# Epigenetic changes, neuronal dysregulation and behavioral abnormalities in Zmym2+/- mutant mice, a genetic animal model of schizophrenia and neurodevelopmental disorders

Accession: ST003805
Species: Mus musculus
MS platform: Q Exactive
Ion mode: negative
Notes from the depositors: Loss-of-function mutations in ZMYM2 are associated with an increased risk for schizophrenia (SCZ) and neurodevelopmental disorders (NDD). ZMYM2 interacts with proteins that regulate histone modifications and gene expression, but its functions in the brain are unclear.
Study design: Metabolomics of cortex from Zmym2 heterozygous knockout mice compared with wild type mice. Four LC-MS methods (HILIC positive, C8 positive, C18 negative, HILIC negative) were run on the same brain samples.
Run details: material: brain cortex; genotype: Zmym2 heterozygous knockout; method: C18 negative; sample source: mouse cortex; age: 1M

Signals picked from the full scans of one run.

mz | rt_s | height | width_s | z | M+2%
146.963 | 599 | 2.6e5 | 4 | - | -
112.986 | 599 | 1.1e6 | 3 | - | -
122.000 | 600 | 3.8e5 | 27 | - | -
89.024 | 600 | 6.9e5 | 2 | - | -
152.986 | 601 | 3.1e5 | 47 | - | -
112.986 | 602 | 1.1e6 | 2 | - | -
140.986 | 602 | 4.1e5 | 4 | - | -
112.986 | 605 | 1.1e6 | 4 | - | -
122.976 | 605 | 9.2e5 | 5 | - | -
422.327 | 605 | 1.7e6 | 12 | 1 | -
194.082 | 605 | 1.2e6 | 12 | - | -
140.986 | 605 | 4.2e5 | 1 | - | -
140.986 | 607 | 4.3e5 | 6 | - | -
112.986 | 607 | 9.9e5 | 2 | - | -
89.024 | 607 | 7.0e5 | 3 | - | -
117.929 | 607 | 3.9e5 | 2 | - | -
271.191 | 608 | 6.2e5 | 12 | - | -
122.976 | 610 | 8.8e5 | 9 | - | -
188.971 | 610 | 7.1e5 | 341 | 1 | -
117.019 | 611 | 3.6e5 | 37 | - | -
512.299 | 611 | 3.1e5 | 11 | 1 | -
112.986 | 612 | 1.1e6 | 27 | - | -
106.041 | 612 | 4.9e5 | 1 | - | -
140.986 | 616 | 3.7e5 | 2 | - | -
89.024 | 617 | 7.2e5 | 18 | - | -
122.000 | 617 | 4.2e5 | 16 | - | -
266.103 | 618 | 4.4e5 | 11 | - | -
122.976 | 618 | 8.8e5 | 3 | - | -
122.976 | 619 | 8.7e5 | 2 | - | -
140.986 | 620 | 4.0e5 | 5 | - | -
122.976 | 622 | 8.2e5 | 2 | - | -
122.000 | 627 | 4.6e5 | 6 | 1 | -
122.976 | 627 | 8.5e5 | 7 | - | -
118.918 | 627 | 8.4e5 | 20 | - | -
140.986 | 629 | 3.6e5 | 3 | - | -
122.000 | 632 | 4.3e5 | 6 | - | -
140.986 | 633 | 3.4e5 | 1 | - | -
122.976 | 634 | 9.1e5 | 2 | - | -
96.969 | 634 | 2.7e5 | 3 | - | -
140.986 | 634 | 3.6e5 | 1 | - | -
